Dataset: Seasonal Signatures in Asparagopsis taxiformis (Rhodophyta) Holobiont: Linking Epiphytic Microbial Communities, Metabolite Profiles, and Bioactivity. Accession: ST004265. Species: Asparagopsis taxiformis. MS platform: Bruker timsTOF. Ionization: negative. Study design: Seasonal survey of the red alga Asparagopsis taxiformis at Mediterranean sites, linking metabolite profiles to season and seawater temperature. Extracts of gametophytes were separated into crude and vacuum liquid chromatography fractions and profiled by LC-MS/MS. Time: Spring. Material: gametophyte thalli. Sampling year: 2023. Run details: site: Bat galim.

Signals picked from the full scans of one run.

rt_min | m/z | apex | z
12.46 | 330.8804 | 2.0e3 | -
12.46 | 372.8677 | 1.5e3 | -
12.47 | 396.8627 | 2.0e3 | -
12.51 | 436.8434 | 2.4e3 | -
12.51 | 370.8739 | 2.2e3 | -
12.51 | 272.8843 | 2.1e3 | -
12.53 | 344.8786 | 1.5e3 | -
12.56 | 176.8957 | 1.7e3 | -
12.58 | 264.9092 | 2.4e3 | -
12.58 | 450.8376 | 1.8e3 | -
12.58 | 311.8941 | 1.7e3 | -
12.58 | 402.8676 | 1.3e3 | -
12.58 | 534.8168 | 1.1e3 | -
12.59 | 291.8971 | 1.7e3 | -
12.59 | 446.8405 | 1.4e3 | -
12.68 | 397.8613 | 2.0e3 | -
12.70 | 255.2337 | 1.8e3 | -
12.77 | 172.9583 | 1.5e3 | -
12.82 | 306.8984 | 1.2e3 | -
12.83 | 224.9165 | 2.4e3 | -
12.87 | 417.8587 | 1.4e3 | -
12.97 | 344.8782 | 1.2e3 | -
13.02 | 346.8484 | 1.2e3 | -
13.19 | 262.9083 | 1.3e3 | -
13.23 | 217.0036 | 3.5e3 | -
13.23 | 346.8483 | 1.2e3 | -
13.30 | 452.8143 | 1.3e3 | -
13.43 | 330.8795 | 1.6e3 | -
13.47 | 308.8852 | 1.5e3 | -
13.47 | 361.8691 | 1.3e3 | -
13.49 | 291.8966 | 2.2e3 | -
13.49 | 246.9306 | 1.3e3 | -
13.52 | 288.8880 | 3.0e3 | -
13.52 | 410.8258 | 1.3e3 | -
13.56 | 394.8520 | 5.0e3 | -
13.56 | 142.9966 | 1.8e3 | -
13.56 | 470.8383 | 1.5e3 | -
13.56 | 436.8438 | 1.5e3 | -
13.56 | 264.9266 | 1.4e3 | -
13.56 | 370.8888 | 1.1e3 | -
13.57 | 500.8165 | 2.6e3 | -
13.57 | 344.8787 | 2.1e3 | -
13.57 | 397.8609 | 2.0e3 | -
13.57 | 612.7980 | 2.0e3 | -
13.57 | 306.8983 | 1.7e3 | -
13.57 | 450.8406 | 1.7e3 | -
13.57 | 134.9731 | 1.3e3 | -
13.59 | 367.8836 | 2.2e3 | -
13.59 | 262.9086 | 1.7e3 | -
13.61 | 222.9156 | 5.0e3 | -
13.61 | 364.8755 | 2.4e3 | -
13.61 | 311.8929 | 2.2e3 | -
13.61 | 456.8358 | 2.1e3 | -
13.61 | 347.8873 | 1.9e3 | -
13.62 | 140.9785 | 3.7e3 | -
13.62 | 458.8291 | 1.4e3 | -
13.64 | 417.8585 | 2.8e3 | -
13.64 | 434.8479 | 2.8e3 | -
13.66 | 328.8811 | 4.5e3 | -
13.66 | 144.9652 | 3.9e3 | -
13.66 | 416.9000 | 1.5e3 | -
13.68 | 299.0450 | 3.2e3 | -
13.68 | 184.9683 | 1.4e3 | -
13.70 | 407.0169 | 2.3e3 | -
13.70 | 472.9892 | 1.6e3 | -
13.72 | 301.0531 | 4.4e3 | -
13.72 | 512.9823 | 2.1e3 | -
13.72 | 341.0456 | 1.7e3 | -
13.74 | 182.9892 | 4.0e3 | -
13.74 | 116.9508 | 1.7e3 | -
13.76 | 315.1587 | 4.6e3 | -
13.76 | 355.1510 | 2.5e3 | -
13.78 | 156.9436 | 1.8e3 | -
13.78 | 118.9520 | 1.6e3 | -
13.80 | 172.8435 | 1.3e3 | -
13.82 | 350.8713 | 4.0e3 | -
13.82 | 310.8786 | 3.6e3 | -
13.82 | 417.8579 | 1.5e3 | -
13.82 | 540.8128 | 1.2e3 | -
13.84 | 440.8614 | 5.3e3 | -
13.84 | 246.9431 | 1.5e3 | -
13.85 | 506.8333 | 3.2e3 | -
13.85 | 522.8067 | 1.6e3 | -
13.90 | 209.1550 | 3.3e3 | -
13.92 | 244.8754 | 1.9e3 | -
13.92 | 182.8256 | 1.4e3 | -
13.94 | 204.9138 | 4.7e3 | -
13.94 | 244.9065 | 3.5e3 | -
13.94 | 265.1486 | 3.0e3 | -
13.94 | 328.1693 | 2.0e3 | -
13.94 | 297.1537 | 1.8e3 | -
13.98 | 206.1557 | 3.0e3 | -
13.98 | 166.9577 | 2.1e3 | -
13.99 | 311.1696 | 3.8e3 | -
13.99 | 171.1391 | 2.6e3 | -
13.99 | 138.9107 | 1.8e3 | -
14.04 | 305.2161 | 4.4e3 | -
14.06 | 325.1852 | 4.5e3 | -
14.06 | 392.8557 | 1.7e3 | -
14.11 | 119.9471 | 1.4e3 | -
